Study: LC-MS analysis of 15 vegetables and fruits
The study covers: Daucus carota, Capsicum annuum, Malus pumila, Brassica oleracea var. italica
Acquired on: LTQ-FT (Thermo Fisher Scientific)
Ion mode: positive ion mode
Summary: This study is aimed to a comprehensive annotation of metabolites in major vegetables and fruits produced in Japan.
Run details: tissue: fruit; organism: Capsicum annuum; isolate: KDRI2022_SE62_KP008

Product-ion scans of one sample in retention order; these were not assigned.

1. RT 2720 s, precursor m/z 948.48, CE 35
468.23: 100.0
786.34: 55.3
450.24: 15.4
930.44: 9.8
904.50: 9.2
630.33: 8.0
466.30: 7.8
903.37: 6.0
768.45: 3.5
612.38: 3.3
306.24: 3.2

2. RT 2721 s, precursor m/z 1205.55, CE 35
822.95: 100.0
1145.22: 87.4
896.76: 42.9
1068.59: 42.7
877.88: 42.4
579.56: 31.5
1170.38: 13.7

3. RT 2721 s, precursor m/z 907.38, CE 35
888.58: 100.0
627.14: 42.4
787.73: 33.3
889.55: 27.1
317.25: 25.8
862.18: 22.8

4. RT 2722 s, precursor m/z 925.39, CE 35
697.45: 100.0
897.18: 93.0
357.92: 39.2
455.12: 27.0
749.47: 17.0
422.21: 11.7
745.72: 11.1

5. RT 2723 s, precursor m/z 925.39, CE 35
576.02: 100.0
844.39: 85.4
901.13: 79.9
898.96: 78.7
772.34: 75.0
597.87: 67.2
908.19: 65.2
600.30: 64.8
696.26: 55.3
712.66: 50.9
728.42: 44.5
468.52: 44.3
523.17: 42.9
360.14: 40.6
747.13: 40.4
875.11: 39.3
588.50: 38.2
900.04: 38.1

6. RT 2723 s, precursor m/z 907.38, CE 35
778.52: 100.0
565.40: 91.8
638.68: 53.3
582.48: 43.9
436.42: 38.9
709.20: 35.4
519.81: 30.6
853.13: 27.3
727.40: 24.6
569.20: 24.1
555.60: 19.3

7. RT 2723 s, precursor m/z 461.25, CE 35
443.23: 100.0
299.19: 58.1
253.24: 36.7
281.10: 35.4
425.32: 27.6
271.26: 18.1
407.30: 15.0
225.18: 10.4
283.22: 9.8
189.06: 6.3
243.15: 6.2
317.29: 5.5
297.29: 5.4
415.40: 5.3
211.12: 5.1
159.02: 4.9
199.23: 4.7
263.16: 4.7

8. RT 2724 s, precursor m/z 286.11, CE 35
165.00: 100.0
268.94: 52.0
268.20: 47.6
196.89: 38.6
121.87: 33.7
164.20: 22.9
240.11: 21.3
182.00: 16.3
181.01: 15.1
150.91: 13.6
226.01: 10.3
222.05: 8.8
178.95: 8.3
250.12: 8.1
136.98: 7.2
118.98: 6.6
110.91: 5.6
163.12: 4.8

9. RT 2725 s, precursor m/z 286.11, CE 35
165.00: 100.0
268.25: 48.8
269.03: 47.9
196.94: 38.1
121.91: 34.4
240.05: 22.3
164.07: 18.5
182.05: 16.1
180.98: 14.4
151.01: 12.6
226.04: 10.8
222.08: 10.6
179.00: 9.9
250.06: 8.7
136.82: 8.1
118.99: 6.4
163.01: 6.2
223.13: 4.7

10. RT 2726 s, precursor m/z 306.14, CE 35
121.87: 100.0
217.05: 35.7
185.04: 13.7
288.10: 10.1
288.96: 3.4

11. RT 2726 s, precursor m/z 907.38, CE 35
710.38: 100.0
889.06: 84.0
754.13: 75.4
898.94: 64.2
318.23: 63.0
741.05: 48.4
745.45: 48.3
630.64: 41.0
859.68: 36.3
709.04: 36.0
618.32: 35.6
614.31: 34.8
731.29: 33.7
814.42: 29.9
809.41: 29.5
476.06: 27.1
839.52: 22.4
520.12: 22.4

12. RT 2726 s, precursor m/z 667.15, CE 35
287.06: 100.0
535.15: 58.2
449.10: 5.9
581.06: 4.8
491.11: 3.2

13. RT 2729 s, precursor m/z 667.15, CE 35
287.03: 100.0
535.07: 58.6
449.02: 4.8
581.01: 4.6
491.10: 3.1

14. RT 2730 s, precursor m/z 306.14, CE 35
121.87: 100.0
216.99: 35.2
185.09: 12.9
288.18: 8.7
288.95: 3.6

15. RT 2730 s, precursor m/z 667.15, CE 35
287.06: 100.0
535.10: 57.9
288.06: 20.1
536.06: 19.6
581.03: 5.6
449.03: 4.6
491.19: 3.0

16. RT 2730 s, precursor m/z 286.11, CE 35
164.97: 100.0
269.05: 57.5
268.24: 39.9
196.97: 38.1
121.83: 32.1
182.04: 20.1
240.13: 19.8
164.00: 16.9
180.98: 13.9
226.13: 13.4
150.93: 12.1
222.03: 12.0
118.96: 9.1
136.95: 7.7
250.11: 7.6
179.01: 6.9
162.99: 4.9
200.02: 4.6

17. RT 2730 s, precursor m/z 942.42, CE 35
887.52: 100.0
920.99: 88.8
905.80: 61.7
892.44: 58.1
900.98: 51.0
930.75: 32.4
942.69: 32.3
445.94: 30.8
768.89: 30.4
545.89: 28.8
599.93: 24.7
810.13: 24.6
513.60: 23.9
622.62: 23.8
585.37: 23.7
744.64: 18.6
780.44: 16.9
463.59: 11.8

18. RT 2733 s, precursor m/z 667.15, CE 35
287.02: 100.0
535.08: 58.9
449.03: 4.6
581.03: 4.2

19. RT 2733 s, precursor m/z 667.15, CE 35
287.05: 100.0
535.10: 54.5
288.07: 38.9
536.13: 34.8
581.07: 4.8
449.04: 4.2
450.16: 3.2
582.08: 3.1

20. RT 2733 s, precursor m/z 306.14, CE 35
121.87: 100.0
216.95: 36.7
185.02: 14.6
288.09: 7.6
288.84: 5.0
166.93: 3.4

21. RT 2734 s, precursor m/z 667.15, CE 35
287.07: 100.0
288.07: 89.8
536.11: 69.6
537.09: 48.5
289.09: 34.8
535.21: 23.9
582.05: 7.4
583.15: 5.4
450.05: 5.0
420.15: 4.2
492.13: 3.2
451.08: 3.1

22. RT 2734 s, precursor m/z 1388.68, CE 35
630.29: 100.0
1226.59: 23.8
612.29: 20.3
468.24: 17.1
1370.51: 11.2
776.34: 10.9
1242.54: 10.2
1082.43: 8.6
1100.44: 7.5
628.29: 6.9
758.33: 4.9
1208.49: 4.4
1064.44: 4.3
450.34: 4.2
774.39: 4.0
594.20: 4.0
920.28: 3.5
1080.43: 3.2

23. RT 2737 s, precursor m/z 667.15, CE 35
287.03: 100.0
535.09: 48.7
288.07: 35.5
536.07: 34.7
449.12: 4.3
581.08: 3.9
582.17: 3.4

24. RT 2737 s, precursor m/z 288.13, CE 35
167.03: 100.0
202.03: 61.4
270.08: 54.5
166.11: 40.4
184.16: 34.6
252.08: 27.3
271.01: 26.9
224.06: 24.2
121.88: 18.4
183.00: 15.6
199.01: 12.2
242.15: 8.2
139.05: 4.9
98.95: 4.3
181.01: 4.1
253.08: 3.2
165.01: 3.0

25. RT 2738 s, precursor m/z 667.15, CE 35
287.06: 100.0
288.08: 82.9
536.07: 73.2
537.09: 39.1
289.13: 28.4
535.09: 18.9
450.09: 6.0
582.13: 5.5
583.08: 3.9
449.06: 3.7

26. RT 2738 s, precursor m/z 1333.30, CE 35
1146.95: 100.0
1283.16: 90.0
973.37: 23.7
957.41: 22.1
1005.05: 17.5

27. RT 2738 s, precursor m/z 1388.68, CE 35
630.25: 100.0
1226.48: 23.8
468.27: 20.8
612.26: 19.7
776.35: 11.8
1370.65: 11.7
1242.47: 9.5
1100.54: 6.1
1082.40: 5.7
758.34: 5.7
1208.50: 5.3
594.28: 5.0
450.36: 4.7
920.41: 4.2
774.38: 3.9
628.37: 3.9
936.48: 3.9
792.32: 3.7

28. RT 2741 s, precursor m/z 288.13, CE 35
166.99: 100.0
202.02: 81.0
270.04: 65.7
166.14: 52.0
184.06: 41.7
224.13: 36.1
270.99: 33.2
252.05: 32.9
183.01: 21.4
121.95: 20.7
242.12: 10.7
199.05: 10.6
138.93: 7.5
98.95: 7.3
181.08: 5.1
225.03: 5.0
121.12: 4.3
228.07: 3.4

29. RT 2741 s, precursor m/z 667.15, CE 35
287.08: 100.0
537.09: 93.2
288.07: 72.0
289.03: 63.8
536.09: 25.9
535.14: 15.4
583.05: 8.8
451.11: 6.5
493.15: 4.5
450.14: 3.2

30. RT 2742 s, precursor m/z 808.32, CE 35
630.38: 100.0
468.38: 38.0
646.06: 21.2
612.38: 20.2
450.51: 9.9
790.29: 9.8
628.35: 9.5
693.43: 7.8
765.49: 7.5
594.36: 5.9
436.92: 5.7
288.28: 5.5
251.23: 5.1
484.47: 5.1
533.54: 5.0
627.74: 4.9
764.80: 4.1
791.34: 3.9

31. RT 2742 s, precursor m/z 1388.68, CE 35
630.32: 100.0
1226.57: 27.5
612.26: 18.8
468.25: 18.6
1370.61: 14.9
776.33: 13.2
1242.47: 10.4
450.30: 7.2
1100.41: 7.2
1082.43: 5.7
628.40: 5.0
1208.47: 4.7
774.31: 4.5
758.27: 4.5
594.32: 4.1
936.44: 3.5
918.50: 3.5
792.19: 3.4

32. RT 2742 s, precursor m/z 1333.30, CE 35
1306.76: 100.0
1301.39: 91.9
1021.29: 75.8
828.11: 67.0
786.92: 55.0
991.65: 53.4
614.37: 53.0
385.51: 50.5
973.20: 50.3
916.83: 38.2
1008.03: 35.2
742.54: 30.2
951.55: 30.2
829.68: 25.0
1122.43: 22.6
726.22: 12.4

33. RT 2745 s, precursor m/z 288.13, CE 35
167.01: 100.0
202.00: 66.0
270.08: 63.1
166.11: 46.2
184.10: 35.1
224.05: 31.1
252.05: 30.7
271.02: 30.7
121.88: 20.1
182.98: 18.9
242.13: 9.7
199.02: 8.8
98.85: 6.6
139.02: 5.4
181.00: 4.9
228.16: 3.6
153.92: 3.5
253.11: 3.0

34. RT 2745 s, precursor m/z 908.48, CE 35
345.23: 100.0
406.30: 93.5
347.26: 27.0
363.20: 7.1
277.05: 7.0
283.16: 5.7
876.37: 4.7
301.27: 3.3

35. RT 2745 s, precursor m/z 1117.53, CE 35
1060.12: 100.0
1117.84: 62.4
494.29: 52.1
944.23: 34.7

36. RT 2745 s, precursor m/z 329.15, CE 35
311.21: 100.0
253.00: 84.5
250.87: 65.2
293.14: 54.3
283.19: 42.8
287.94: 40.0
310.55: 33.2
320.44: 31.4
315.15: 25.5
301.17: 24.9
299.07: 15.6
176.98: 15.5
312.56: 15.4
284.46: 15.0
239.45: 12.0
216.26: 9.7
161.04: 9.3
187.27: 9.0

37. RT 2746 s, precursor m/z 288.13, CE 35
168.01: 100.0
167.06: 95.0
271.05: 70.8
203.07: 70.3
272.02: 45.8
253.10: 44.0
225.13: 39.0
185.06: 38.3
184.01: 35.9
202.07: 33.3
121.86: 19.9
166.07: 19.4
243.19: 15.0
183.05: 9.6
199.98: 8.1
254.08: 6.9
122.97: 6.5
98.86: 5.8

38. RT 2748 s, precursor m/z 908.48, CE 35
345.33: 100.0
406.29: 91.8
347.18: 27.3
327.32: 14.0
265.16: 5.1
283.22: 5.0
301.22: 4.4
277.08: 3.8
762.09: 3.4
471.23: 3.2
285.10: 3.1
425.52: 3.0
746.34: 3.0

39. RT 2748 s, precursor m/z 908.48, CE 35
406.28: 100.0
345.22: 96.5
347.27: 31.2
346.24: 26.3
283.26: 10.6
407.33: 9.5
277.16: 5.9
348.25: 4.7
327.26: 3.8
453.37: 3.4
265.29: 3.3

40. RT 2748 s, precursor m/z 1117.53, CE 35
613.43: 100.0
942.65: 99.4
790.89: 96.3
1099.05: 92.4
1073.40: 81.9
833.01: 75.3
809.66: 58.0
824.50: 55.9
1033.31: 54.5
378.13: 47.4
1057.40: 30.3

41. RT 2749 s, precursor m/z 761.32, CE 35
719.79: 100.0
743.45: 9.1
598.61: 8.8
281.90: 8.6
724.14: 7.2
742.21: 6.8
737.36: 6.6
738.01: 6.4
678.29: 6.3
715.99: 6.0
725.12: 5.3
751.48: 5.2
615.48: 5.2
701.40: 4.9
699.32: 4.9
588.37: 4.9
286.18: 4.7
442.12: 4.7

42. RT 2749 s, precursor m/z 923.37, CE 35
880.19: 100.0
612.21: 68.4
771.71: 56.3
761.35: 38.7
762.58: 35.7
904.64: 34.4
742.63: 33.7
877.09: 33.6
912.19: 24.5
279.04: 23.2
294.93: 22.1
895.57: 21.8
803.34: 21.3
510.39: 19.0
879.57: 18.3
431.23: 17.2
813.36: 16.8
673.47: 16.8

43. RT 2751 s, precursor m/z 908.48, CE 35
406.40: 100.0
345.30: 95.4
347.27: 41.9
327.39: 12.3
283.02: 10.9
265.28: 8.2
363.31: 6.1
391.41: 5.6
889.30: 5.5
831.23: 5.1
471.22: 4.7
301.22: 4.7
255.17: 4.4
501.28: 3.9
876.46: 3.8
489.16: 3.7
277.12: 3.7
824.67: 3.7

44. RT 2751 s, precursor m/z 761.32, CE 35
720.02: 100.0
742.73: 31.3
737.59: 23.0
599.18: 22.2
615.69: 15.7
672.94: 15.3
743.42: 14.1
614.65: 11.8
739.60: 10.8
700.36: 8.0
535.98: 8.0
618.14: 7.6
581.62: 7.4
724.90: 7.3
701.28: 7.2
515.87: 6.4
695.53: 5.9
718.18: 5.7

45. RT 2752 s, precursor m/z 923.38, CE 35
755.62: 100.0
874.60: 88.5
868.82: 73.8
905.50: 72.0
904.52: 71.5
841.42: 54.9
565.28: 50.5
870.29: 50.4
792.39: 48.8
760.64: 48.5
768.31: 46.6
761.36: 38.8
837.21: 36.8
879.11: 36.5
893.20: 35.9
809.54: 34.9
856.70: 33.8
822.47: 32.9

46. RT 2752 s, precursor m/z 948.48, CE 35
468.21: 100.0
786.51: 49.9
930.44: 15.8
450.21: 13.5
630.33: 12.8
768.44: 8.9
306.09: 8.5
785.91: 7.8
466.28: 6.9
612.25: 5.2
432.29: 3.2

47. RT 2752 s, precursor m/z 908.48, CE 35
345.24: 100.0
406.31: 92.7
407.42: 40.9
347.35: 30.7
346.33: 27.3
283.22: 9.1
301.11: 7.8
328.24: 7.8
808.01: 7.0
327.23: 6.9
348.43: 6.6
830.37: 5.3
317.32: 4.6
302.43: 3.9
363.19: 3.6
453.47: 3.4
289.11: 3.2
831.32: 3.2

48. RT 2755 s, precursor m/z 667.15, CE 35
287.01: 100.0
535.07: 60.4
449.12: 4.5
581.07: 3.8
491.14: 3.1

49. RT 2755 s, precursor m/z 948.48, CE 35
468.23: 100.0
786.37: 58.7
930.45: 16.4
450.28: 14.2
630.29: 13.4
306.17: 11.3
768.41: 7.7
466.33: 7.0
432.20: 3.3
612.39: 3.2

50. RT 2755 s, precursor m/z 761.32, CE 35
720.00: 100.0
743.37: 29.2
744.46: 19.0
705.41: 14.6
742.20: 14.3
599.25: 13.9
514.37: 11.3
680.35: 10.6
641.66: 10.4
519.37: 10.2
581.01: 10.2
539.49: 9.2
258.15: 9.0
516.58: 9.0
287.48: 8.6
654.69: 8.5
730.88: 8.0
527.42: 7.6

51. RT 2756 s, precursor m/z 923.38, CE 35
912.51: 100.0
905.56: 90.0
765.55: 80.9
879.21: 72.1
456.44: 70.8
747.08: 64.7
419.16: 63.2
761.42: 52.0
887.21: 50.4
891.56: 45.2
659.42: 44.7
777.28: 44.1
565.18: 43.0
619.95: 39.1
611.66: 34.1
523.14: 32.6
504.46: 30.1
896.81: 27.7

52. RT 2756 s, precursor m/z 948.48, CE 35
468.24: 100.0
786.37: 34.5
469.32: 26.9
787.42: 26.6
450.25: 12.7
630.29: 9.9
306.12: 7.9
930.35: 7.7
931.48: 7.3
768.41: 6.9
466.23: 5.3
769.47: 5.0
612.26: 4.6
451.27: 3.6
631.28: 3.3

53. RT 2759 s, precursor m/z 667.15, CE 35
287.02: 100.0
535.10: 56.2
581.13: 5.4
449.07: 4.5
491.07: 3.9

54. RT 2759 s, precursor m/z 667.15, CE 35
287.05: 100.0
535.10: 55.9
288.07: 25.2
536.18: 25.1
581.02: 5.0
449.11: 4.3

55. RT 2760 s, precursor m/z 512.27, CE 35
350.34: 100.0
332.37: 16.1
458.41: 11.3
494.38: 8.3
428.40: 4.9
392.35: 4.2

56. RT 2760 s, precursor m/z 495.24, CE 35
332.43: 100.0
333.35: 71.0
476.87: 64.9
449.35: 45.9
323.13: 41.6
315.08: 41.5
481.21: 30.0
434.46: 29.1
368.66: 29.1
459.02: 21.2
399.46: 20.4
274.05: 18.9
172.98: 16.5
314.37: 15.9
456.76: 14.4
451.39: 13.4
486.34: 10.4
375.02: 9.4

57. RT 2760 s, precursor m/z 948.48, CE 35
468.23: 100.0
786.35: 36.2
450.33: 16.8
930.37: 12.1
768.34: 11.1
630.31: 8.6
306.18: 8.4
466.29: 4.1

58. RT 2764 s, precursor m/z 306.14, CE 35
121.83: 100.0
217.07: 32.3
288.09: 14.7
185.08: 13.9
288.87: 7.6

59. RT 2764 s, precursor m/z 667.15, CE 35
287.06: 100.0
535.12: 55.8
581.14: 5.5
449.11: 4.8
491.11: 3.0

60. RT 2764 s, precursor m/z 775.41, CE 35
756.32: 100.0
735.71: 90.6
740.39: 68.6
613.38: 67.7
752.54: 66.4
698.27: 47.5
731.52: 45.6
749.28: 42.4
685.14: 38.7
730.24: 37.6
610.78: 37.5
708.78: 36.7
757.41: 34.9
514.47: 33.1
729.29: 32.3
405.38: 31.7
307.33: 31.5
676.21: 28.8

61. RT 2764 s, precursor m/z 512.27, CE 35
350.31: 100.0
332.40: 15.7
458.32: 13.4
494.40: 10.8
426.24: 6.3
392.38: 3.5
408.25: 3.3

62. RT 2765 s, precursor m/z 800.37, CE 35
638.40: 100.0
306.13: 80.1
768.08: 79.2
782.35: 47.4
504.14: 45.9
764.45: 44.4
543.03: 38.0
654.51: 36.8
695.08: 34.5
773.57: 33.2
339.64: 31.4
667.64: 30.3
554.54: 29.8
508.39: 26.6
534.70: 25.3
763.45: 23.1
783.61: 22.8
711.18: 21.9

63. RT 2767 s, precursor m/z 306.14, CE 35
121.83: 100.0
216.96: 33.9
185.04: 13.0
288.13: 12.5
288.90: 6.3

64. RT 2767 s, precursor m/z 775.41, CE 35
713.07: 100.0
730.41: 100.0
757.16: 98.5
756.53: 91.7
684.53: 77.3
731.76: 71.8
737.88: 57.4
285.09: 53.3
686.56: 50.5
348.21: 49.5
598.37: 49.5
641.79: 47.4
758.75: 45.8
611.96: 44.5
618.36: 44.0
282.19: 42.7
482.35: 40.3
670.55: 40.2

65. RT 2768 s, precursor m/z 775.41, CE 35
757.97: 100.0
614.36: 85.8
736.23: 74.1
710.08: 73.4
743.09: 37.0
734.59: 36.8
596.36: 33.5
636.80: 31.9
630.65: 29.7
528.21: 27.3
740.52: 26.5
758.65: 26.3
775.77: 25.8
731.36: 25.7
511.25: 25.3
668.00: 23.7
642.86: 19.4
690.44: 17.8

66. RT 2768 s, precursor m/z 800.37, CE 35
306.23: 100.0
782.36: 71.9
731.08: 67.2
756.58: 57.6
372.33: 56.5
764.18: 39.6
654.41: 33.7
572.26: 32.8
553.39: 29.0
591.88: 29.0
611.50: 27.8
638.29: 22.0
457.73: 20.5
670.99: 20.4
593.36: 15.9
685.58: 15.0
461.32: 14.8
468.28: 14.3

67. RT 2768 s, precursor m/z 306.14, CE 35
121.83: 100.0
122.94: 46.7
218.00: 37.3
289.10: 26.9
217.00: 16.4
186.11: 13.1
289.85: 12.7
184.99: 7.4

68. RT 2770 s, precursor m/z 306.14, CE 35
121.83: 100.0
216.96: 38.0
288.14: 14.6
184.97: 12.0
288.87: 6.5

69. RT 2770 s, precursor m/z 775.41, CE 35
731.50: 100.0
730.38: 97.9
764.16: 81.0
757.40: 76.0
726.79: 75.3
739.39: 59.0
735.70: 43.9
738.57: 43.4
760.54: 42.7
686.20: 37.6
756.46: 33.4
612.07: 27.0
306.06: 25.1
684.99: 25.0
391.18: 23.0
671.08: 22.5
747.40: 21.4
461.27: 21.2

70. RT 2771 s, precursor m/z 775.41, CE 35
759.69: 100.0
696.38: 48.6
643.18: 39.8
306.20: 38.5
708.23: 37.4
758.13: 27.0
630.31: 18.8
766.86: 18.2
274.41: 17.9
614.51: 17.6
596.08: 16.0
612.60: 15.9
348.21: 15.6
697.30: 15.6
732.38: 14.4
740.59: 13.1
530.17: 13.0
741.47: 12.2

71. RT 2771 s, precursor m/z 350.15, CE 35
306.13: 100.0
288.23: 4.2
332.14: 3.5

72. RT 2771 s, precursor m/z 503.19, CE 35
323.19: 100.0
325.06: 39.0
485.12: 21.8
175.02: 20.2
311.05: 18.2
309.20: 16.0
341.24: 15.6
291.08: 8.2
473.13: 7.7
340.58: 6.3
162.95: 5.2
160.85: 4.7
467.09: 4.4
494.40: 4.3
178.98: 4.2
459.40: 4.0
279.13: 3.7
454.45: 3.3

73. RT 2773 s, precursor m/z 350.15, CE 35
306.10: 100.0
288.18: 4.2

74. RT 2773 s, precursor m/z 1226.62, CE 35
468.23: 100.0
450.31: 13.8
1080.54: 13.8
1064.52: 11.8
938.29: 8.6
614.27: 7.2
1208.65: 6.1
466.27: 6.0
920.42: 5.6
774.35: 4.7
756.36: 4.0
612.32: 3.2
